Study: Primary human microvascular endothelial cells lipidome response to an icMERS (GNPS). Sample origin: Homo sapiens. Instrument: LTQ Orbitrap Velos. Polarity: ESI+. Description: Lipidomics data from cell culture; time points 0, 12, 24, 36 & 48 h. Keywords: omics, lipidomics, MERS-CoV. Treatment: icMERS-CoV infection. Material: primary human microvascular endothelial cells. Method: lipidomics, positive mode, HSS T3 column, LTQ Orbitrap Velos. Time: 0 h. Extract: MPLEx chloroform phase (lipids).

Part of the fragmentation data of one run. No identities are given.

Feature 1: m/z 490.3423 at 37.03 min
M/Z  rel. int.
378.190  100
377.186  38
434.251  31
322.128  18
321.127  10
433.249  6
193.221  4
337.665  4
202.003  3
462.044  3
377.303  3
330.838  3
468.800  3
107.982  3
148.848  3
172.113  3
341.671  3
106.982  3

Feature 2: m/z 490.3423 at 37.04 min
M/Z  rel. int.
434.275  100
433.220  21
472.464  19
473.503  16
378.260  5
445.229  2
462.455  2
455.336  2

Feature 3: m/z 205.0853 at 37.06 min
M/Z  rel. int.
149.132  100
121.101  95
135.116  83
205.086  68
163.148  58
135.081  54
112.998  50
149.949  49
168.788  44
96.129  41
150.807  36

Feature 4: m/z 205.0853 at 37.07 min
M/Z  rel. int.
149.023  100
187.196  11
177.194  7

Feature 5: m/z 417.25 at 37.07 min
M/Z  rel. int.
361.192  100
417.255  17
305.129  14

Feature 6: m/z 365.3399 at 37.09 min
M/Z  rel. int.
113.059  100
109.101  92
123.117  81
137.132  69
151.148  58
95.085  53
365.340  47
137.096  39
123.080  38
155.107  38
127.075  32
97.101  29
151.112  29
165.164  28
111.117  27
347.331  25
165.127  25
141.091  23
179.143  23
183.138  22
169.122  21
179.179  21

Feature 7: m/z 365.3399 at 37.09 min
M/Z  rel. int.
347.384  100
319.362  28
281.272  27
239.188  23
225.216  21
267.263  19
253.183  16
197.180  15
295.218  15
211.201  14
309.333  14
291.318  14
169.132  11
183.190  11
329.372  11
137.137  10
179.196  9
151.132  8
207.217  8
221.235  8
193.186  7
123.126  7

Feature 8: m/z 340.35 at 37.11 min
M/Z  rel. int.
323.329  100
305.310  46
304.345  7
242.294  4
303.329  4
270.268  3
284.335  3
256.265  3
241.223  2
228.284  2
269.291  2
185.166  2

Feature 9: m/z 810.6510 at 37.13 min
M/Z  rel. int.
184.073  100
207.998  71
625.516  25
603.534  18
120.966  9
339.289  6
361.191  6
95.085  5
338.339  5
417.254  5
227.201  3
402.055  3
393.307  3
684.324  3
651.091  3
655.772  3
265.250  3
716.847  3
616.559  3
133.087  3
192.046  2
203.127  2

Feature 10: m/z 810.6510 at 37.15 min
M/Z  rel. int.
473.303  100
625.590  25
417.242  11
473.944  3
723.632  3
792.699  3
793.684  3
338.368  2
603.644  2
361.198  2
208.064  2

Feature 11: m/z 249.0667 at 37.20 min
M/Z  rel. int.
231.156  100
132.165  19
193.146  14
175.167  13
189.058  10
121.156  10
205.252  9
151.120  8
213.203  7
191.199  7
187.236  6
176.193  6
133.149  5
138.156  5
113.114  5
185.188  5
99.108  5

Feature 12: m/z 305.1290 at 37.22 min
M/Z  rel. int.
249.115  100
287.295  3

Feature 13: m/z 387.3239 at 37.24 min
M/Z  rel. int.
201.127  100
387.325  73
173.096  26
219.137  6
177.091  4
149.059  2

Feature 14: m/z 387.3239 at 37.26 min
M/Z  rel. int.
201.152  100
370.386  45
369.406  27
219.156  10
173.109  9
331.235  5
352.416  3
351.407  2
261.181  2

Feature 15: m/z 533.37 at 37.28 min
M/Z  rel. int.
515.450  100
473.423  50
516.320  20
474.394  12
475.505  10
477.456  10
497.463  10
459.393  9
421.442  6
487.499  6
488.495  6
476.724  5
445.392  5
379.349  4
461.381  4
417.314  4
123.057  4
407.460  3
365.366  3
433.510  3
489.436  3
457.405  3

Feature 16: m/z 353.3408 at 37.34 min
M/Z  rel. int.
335.317  100
317.375  25
123.085  12
295.302  11
191.180  9
321.272  8
109.101  7
303.334  7
297.274  7
151.182  6
143.025  6
336.287  6
111.145  6
125.098  5
207.237  5
97.133  5
283.135  5
311.354  4
213.217  4
163.178  4
177.198  3
205.215  3

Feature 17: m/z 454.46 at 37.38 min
M/Z  rel. int.
437.374  100
436.499  31
394.315  8
409.427  6
422.462  5
419.482  4
391.358  3
398.415  3
418.784  2
438.065  2

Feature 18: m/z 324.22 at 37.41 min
M/Z  rel. int.
279.164  100
306.345  28
307.358  7
282.353  5
288.328  4
269.250  2
293.298  2
198.201  2
223.275  2

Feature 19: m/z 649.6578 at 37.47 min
M/Z  rel. int.
312.339  100
338.347  27
649.657  16
631.612  4
184.087  2

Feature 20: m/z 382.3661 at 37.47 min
M/Z  rel. int.
323.330  100
382.370  82
284.331  32
354.372  31
364.359  24
114.091  8
298.309  6
308.331  5
99.044  5
97.101  4
352.356  4
324.326  4
98.096  4
340.357  3
109.101  3
95.085  3
100.075  3
111.117  3
322.344  2
336.360  2

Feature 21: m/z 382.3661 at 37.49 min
M/Z  rel. int.
354.393  100
364.391  63
323.369  31
98.067  6
298.317  6
268.329  5
352.435  5
340.418  4
337.406  4
325.352  4

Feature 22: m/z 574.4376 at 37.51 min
M/Z  rel. int.
227.141  100
255.202  93
556.481  61
565.442  53
228.191  39
256.225  34
557.341  27
529.440  15
516.482  15
473.409  13
555.550  12
514.542  9
511.362  8
257.259  8
539.355  6
399.318  6
542.503  6
538.517  5
500.444  5
515.566  5
339.395  5
462.286  5

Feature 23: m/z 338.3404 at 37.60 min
M/Z  rel. int.
321.309  100
303.338  50
254.277  6
240.278  5
226.231  4
198.214  4
282.321  4
212.244  4
184.207  3
149.198  3
170.165  3
163.179  2
111.123  2

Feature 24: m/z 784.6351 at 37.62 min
M/Z  rel. int.
361.192  100
417.254  86
184.073  73
207.998  51
473.316  32
577.518  14
120.966  9
599.508  5
305.130  5
312.325  3
125.000  3
400.108  2
505.365  2

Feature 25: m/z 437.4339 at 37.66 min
M/Z  rel. int.
109.101  100
123.117  67
111.116  66
97.101  60
151.148  57
137.132  45
95.085  41
125.132  27
165.163  21
149.132  17
191.179  15
127.111  14
179.179  10
193.195  9
177.164  7
135.116  7
139.148  6
121.101  6
163.148  5
233.226  5
207.210  4
381.292  4

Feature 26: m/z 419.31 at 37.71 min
M/Z  rel. int.
275.092  100
127.098  74
363.208  35
293.163  29
85.097  23
261.084  22
401.392  19
289.034  19
149.026  14
141.095  14
362.205  12
113.100  10
307.264  7
167.000  4
99.089  4
279.114  3
361.269  3
402.381  2
179.136  2

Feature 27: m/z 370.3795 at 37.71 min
M/Z  rel. int.
352.357  100
325.329  24
314.187  13
310.347  9
340.357  6
284.330  5
324.324  5
106.086  4
277.026  3
314.342  3
142.122  3
326.343  3
342.302  3
328.352  3
310.311  3
111.116  2
232.880  2
303.683  2
109.101  2

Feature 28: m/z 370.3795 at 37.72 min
M/Z  rel. int.
352.395  100
353.364  15
314.298  9
296.367  7
335.380  6
325.387  6
355.218  5
328.398  2

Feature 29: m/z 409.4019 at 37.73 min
M/Z  rel. int.
123.117  100
109.101  93
111.116  63
97.101  63
151.148  57
137.132  57
95.085  51
165.163  31
125.132  28
191.179  19
149.133  18
163.148  18
391.393  16
179.179  14
352.357  14
121.101  13
127.112  13
99.080  13
177.163  12
154.122  11
114.091  10
135.116  10

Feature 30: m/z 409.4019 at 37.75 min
M/Z  rel. int.
391.458  100
151.186  19
373.400  18
123.117  14
109.134  11
165.147  9
137.138  7
191.147  5
95.130  5
353.383  5
139.177  5
392.462  5
179.211  4
293.290  4
349.391  3
281.282  3
267.233  3
382.471  3
251.274  2
177.168  2
235.216  2
307.345  2

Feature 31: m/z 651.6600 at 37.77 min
M/Z  rel. int.
539.254  100
595.317  28
184.073  20
483.192  15
185.077  3
511.224  3
95.085  2

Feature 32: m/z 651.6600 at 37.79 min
M/Z  rel. int.
595.296  100
596.303  31
313.332  12
539.244  12
312.316  8
184.110  4
540.324  3
339.333  2
633.427  2

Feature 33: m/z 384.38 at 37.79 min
M/Z  rel. int.
323.330  100
384.383  77
366.372  21
298.309  14
354.373  5
114.055  4
324.362  4
146.080  3
325.334  3
338.373  2

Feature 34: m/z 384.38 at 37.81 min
M/Z  rel. int.
323.375  100
366.389  74
367.323  12
338.380  11
146.122  7
328.299  4
348.368  3
339.412  2

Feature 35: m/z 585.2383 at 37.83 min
M/Z  rel. int.
568.107  100
211.148  19
339.988  10
529.420  4
566.338  4
475.253  3

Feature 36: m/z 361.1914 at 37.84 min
M/Z  rel. int.
361.192  100
305.129  82
249.067  21
175.112  2

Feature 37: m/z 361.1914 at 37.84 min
M/Z  rel. int.
305.148  100
175.212  3
306.179  3
249.139  3
343.393  2

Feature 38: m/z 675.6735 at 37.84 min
M/Z  rel. int.
184.073  100
185.076  27
338.340  21
321.320  8
303.305  8
395.159  7
198.070  6
488.792  6
563.214  6
588.941  6
399.923  6
293.214  5
119.994  5

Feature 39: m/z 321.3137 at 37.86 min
M/Z  rel. int.
321.314  100
303.304  20
97.101  11
95.085  9
109.101  9
111.117  7
123.117  5
135.117  5
121.101  4
149.132  4
137.132  3
163.148  3
125.132  3
111.080  2
265.062  2
151.148  2
125.096  2
177.164  1
97.064  1
191.179  1
107.085  1
233.226  1

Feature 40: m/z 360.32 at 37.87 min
M/Z  rel. int.
305.129  100
249.067  33
360.323  30

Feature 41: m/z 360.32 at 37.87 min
M/Z  rel. int.
305.118  100
249.054  3

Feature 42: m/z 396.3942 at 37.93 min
M/Z  rel. int.
396.392  100
378.319  97
323.319  44
379.253  22
368.377  21
360.391  14
337.307  9
284.282  8
364.347  7
350.430  7
366.405  7
341.365  6
109.149  6
137.134  6
340.386  6
322.330  5
130.104  5
123.113  5
192.191  4
369.445  4
355.389  4
298.364  4

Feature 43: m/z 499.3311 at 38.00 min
M/Z  rel. int.
443.270  100
387.207  56
331.145  11
499.332  3

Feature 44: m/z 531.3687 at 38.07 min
M/Z  rel. int.
475.420  100
513.476  81
459.341  46
473.703  25
512.716  20
471.573  19
227.196  17
499.446  17
403.255  16
317.273  13
398.346  12
433.489  11
391.459  11
418.458  10
255.108  10
300.205  10
442.444  10
365.370  10
229.194  10
445.432  9
335.376  9
269.044  9

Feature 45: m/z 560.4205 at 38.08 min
M/Z  rel. int.
473.357  100
542.499  61
515.315  27
543.422  25
504.297  23
541.707  16
517.438  11
476.315  10
499.345  7
417.364  7
502.466  7
420.251  7
500.433  6
429.452  6
405.248  6
475.473  6
389.422  6
498.454  5
363.288  5
524.761  5
448.449  4
525.370  4

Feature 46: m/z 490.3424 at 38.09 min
M/Z  rel. int.
434.273  100
472.463  26
473.367  19
433.385  19
378.221  11
377.204  4
445.150  2

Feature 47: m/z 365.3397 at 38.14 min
M/Z  rel. int.
109.101  100
123.117  100
113.059  96
365.340  96
137.132  87
151.148  74
95.085  69
155.106  49
347.330  46
165.164  40
137.096  40
127.075  38
97.101  36
123.080  34
111.117  32
179.143  31
151.111  29
141.091  28
183.138  25
179.179  25
319.336  24
221.190  22

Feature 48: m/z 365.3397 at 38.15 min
M/Z  rel. int.
347.322  100
281.234  27
319.330  26
267.227  20
295.333  20
239.161  20
225.171  19
253.188  19
197.129  16
309.259  14
211.235  13
329.362  13
137.112  12
151.114  11
291.264  11
165.206  11
183.123  10
169.185  10
179.155  9
123.108  8
207.177  8
193.180  8

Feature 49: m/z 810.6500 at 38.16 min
M/Z  rel. int.
184.073  100
207.997  54
361.193  22
120.966  16
312.325  15
338.340  10
95.085  9
603.531  6
124.999  6
339.287  5
443.271  5
265.246  4
766.035  4
93.070  4
490.841  3
744.927  3
451.480  3
355.204  3
608.508  3
196.946  3
314.226  3
352.279  3

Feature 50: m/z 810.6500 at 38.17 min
M/Z  rel. int.
473.268  100
625.511  12
417.253  11
499.387  9
361.193  3
338.338  2

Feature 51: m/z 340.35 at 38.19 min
M/Z  rel. int.
323.356  100
305.351  45
304.345  6
303.327  3
242.284  3
255.275  3
228.281  3
256.306  3
284.336  2

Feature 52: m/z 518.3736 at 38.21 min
M/Z  rel. int.
417.255  100
361.192  63
473.317  49

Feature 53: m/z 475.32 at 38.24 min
M/Z  rel. int.
363.198  100
362.195  60
419.261  57
418.258  15
361.191  12
475.325  12
307.136  7
306.134  5
109.101  2

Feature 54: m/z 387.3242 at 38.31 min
M/Z  rel. int.
387.321  100
201.109  48
370.301  5
369.256  5
331.166  5
173.071  4
219.084  4
352.392  1

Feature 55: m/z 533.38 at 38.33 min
M/Z  rel. int.
473.405  100
515.415  84
474.367  53
475.495  17
516.263  15
477.373  13
459.361  10
497.569  8
417.448  5
431.411  5
489.538  4
359.438  4
433.466  4
525.403  4
501.543  4
389.292  4
471.476  3
503.508  3
403.338  3
491.433  3
487.442  3
213.263  3

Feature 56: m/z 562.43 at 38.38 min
M/Z  rel. int.
544.453  100
467.089  50
543.799  25
545.431  24
475.361  17
329.004  14
516.573  13
526.413  12
505.610  11
534.506  10
502.503  10
507.473  9
506.510  8
504.443  7
530.579  7
476.375  7
517.458  7
488.452  5
420.311  5
535.364  5
448.351  5
447.381  5

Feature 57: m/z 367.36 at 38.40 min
M/Z  rel. int.
349.364  100
331.381  20
311.380  12
283.172  11
269.314  9
255.283  8
123.156  7
191.176  7
350.431  6
321.344  6
149.188  6
199.225  5
297.299  5
165.165  5
293.338  5
213.261  4
207.248  3
296.370  3
279.220  3
233.259  3
181.224  3
193.198  2

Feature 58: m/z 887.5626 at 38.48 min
M/Z  rel. int.
627.540  100
869.725  11
702.684  6
282.998  5
626.671  5
341.368  5
828.638  5
870.731  4
343.267  4
818.898  3
842.747  3
227.155  3
309.276  3
801.556  3
855.996  3
269.248  3
284.114  3
879.058  3
605.429  3
829.615  3
645.653  2
583.320  2

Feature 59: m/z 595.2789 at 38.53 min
M/Z  rel. int.
578.240  100
239.248  23
322.020  22
539.360  17
576.895  10

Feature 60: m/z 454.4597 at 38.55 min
M/Z  rel. int.
437.419  100
436.499  28
394.395  6
422.423  6
419.481  5
395.378  2
300.187  2
399.350  2
408.330  2

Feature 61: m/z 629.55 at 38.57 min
M/Z  rel. int.
341.299  100
517.448  54
342.349  16
518.468  16
490.444  12
612.524  9
271.272  8
611.655  8
343.411  7
345.389  5
516.747  4
431.333  4
491.563  4
543.453  3
460.491  3
289.192  3
339.344  3
475.489  2
614.706  2
571.567  2
584.480  2
583.586  2

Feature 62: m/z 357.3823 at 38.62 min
M/Z  rel. int.
232.170  100
301.328  72
184.205  66
339.345  63
327.344  45
212.238  44
156.174  41
213.240  32
285.334  32
240.267  28
123.116  25
198.194  23
241.273  22
185.209  20
334.046  19
168.064  18
112.068  16
140.852  15

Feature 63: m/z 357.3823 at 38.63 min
M/Z  rel. int.
312.367  100
339.297  66
301.355  29
302.312  17
300.734  15
265.247  12
269.189  10
340.357  9
191.175  9
287.330  8
189.128  8
223.192  7
217.117  6
231.172  5
327.393  5
283.287  5
330.743  4
297.270  4
255.285  4
123.120  3
175.212  3
177.082  3
